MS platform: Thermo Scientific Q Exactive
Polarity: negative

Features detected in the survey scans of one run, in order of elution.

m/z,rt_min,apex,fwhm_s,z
118.994,17.82,1.4e5,3,-
119.077,17.82,1.2e5,4,-
346.260,17.82,8.2e4,4,-
180.088,17.82,5.7e4,3,-
148.063,17.82,3.7e4,5,-
105.019,17.82,3.3e4,5,-
156.005,17.85,1.6e5,191,-
157.006,17.85,8.6e4,53,-
141.071,17.86,8.3e4,6,-
155.064,17.86,8.2e4,6,-
95.010,17.86,6.0e4,6,-
232.979,17.86,5.6e4,90,-
227.005,17.86,5.1e4,165,-
173.957,17.86,3.7e4,54,-
459.327,17.87,1.9e5,7,1
140.964,17.87,8.6e4,5,-
154.941,17.88,8.2e4,9,-
291.027,17.88,4.5e4,4,-
519.347,17.89,7.2e4,8,1
121.073,17.90,6.6e4,9,-
118.993,17.90,5.8e4,4,-
156.998,17.91,2.6e5,102,-
522.322,17.91,3.1e4,7,-
166.984,17.94,1.8e5,168,-
174.955,17.94,3.1e4,61,-
157.006,17.95,9.0e4,9,-
138.971,17.95,3.4e4,90,-
136.991,17.96,1.3e5,178,-
140.986,17.96,3.1e4,28,-
76.970,17.97,1.7e5,116,-
96.977,17.99,1.5e5,133,-
94.951,18.01,6.4e4,7,-
196.994,18.03,6.1e4,67,-
96.985,18.03,3.6e4,47,-
95.980,18.05,2.2e5,146,-
95.011,18.05,6.2e4,10,-
157.006,18.08,8.4e4,68,-
94.951,18.08,5.2e4,4,-
430.390,18.10,1.7e5,16,1
402.359,18.11,7.9e4,15,1
140.964,18.13,7.6e4,4,-
154.940,18.13,7.0e4,4,-
120.988,18.21,3.3e4,6,-
198.954,18.26,1.4e5,107,-
118.994,18.33,3.4e4,20,-
155.064,18.37,6.2e4,14,-
258.921,18.45,4.2e4,89,-
95.011,18.51,4.4e4,13,-
276.932,18.60,7.1e4,103,-
140.964,18.60,6.2e4,19,-
154.940,18.60,5.7e4,18,-
94.951,18.60,4.6e4,19,-
83.001,18.60,3.8e4,15,-
155.063,18.62,5.5e4,23,-
95.010,18.62,4.5e4,23,-
154.941,18.63,4.5e4,3,-
140.964,18.64,5.6e4,4,-
94.951,18.64,4.2e4,4,-
83.001,18.65,4.0e4,4,-
140.963,18.70,6.1e4,15,-
248.973,18.70,5.7e4,53,-
154.940,18.70,5.1e4,17,-
94.951,18.70,4.4e4,17,-
302.928,18.70,4.3e4,87,-
83.001,18.70,4.2e4,16,-
298.914,18.72,4.0e4,101,-
141.070,18.85,6.1e4,18,-
155.064,18.97,4.4e4,15,-
95.010,18.97,3.7e4,15,-
141.071,18.98,5.8e4,4,-
83.050,18.99,3.2e4,3,-
140.964,19.00,6.5e4,11,-
83.001,19.00,4.4e4,11,-
94.951,19.00,3.6e4,22,-
154.940,19.01,4.4e4,4,-
140.964,19.08,5.3e4,5,-
140.963,19.13,6.9e4,7,-
83.001,19.13,4.5e4,7,-
154.940,19.13,4.2e4,9,-
141.071,19.13,3.7e4,2,-
141.070,19.29,8.0e4,15,-
83.049,19.29,4.6e4,15,-
140.964,19.31,6.9e4,4,-
154.941,19.31,3.5e4,4,-
83.001,19.32,3.8e4,9,-
83.001,19.37,4.6e4,22,-
83.049,19.40,3.6e4,6,-
140.964,19.44,8.2e4,3,-
136.863,19.52,3.4e4,15,-
141.071,19.58,8.6e4,5,-
141.070,19.69,8.9e4,8,-
141.071,19.74,9.3e4,6,-
140.964,19.74,8.7e4,8,-
148.906,19.86,6.9e4,21,-
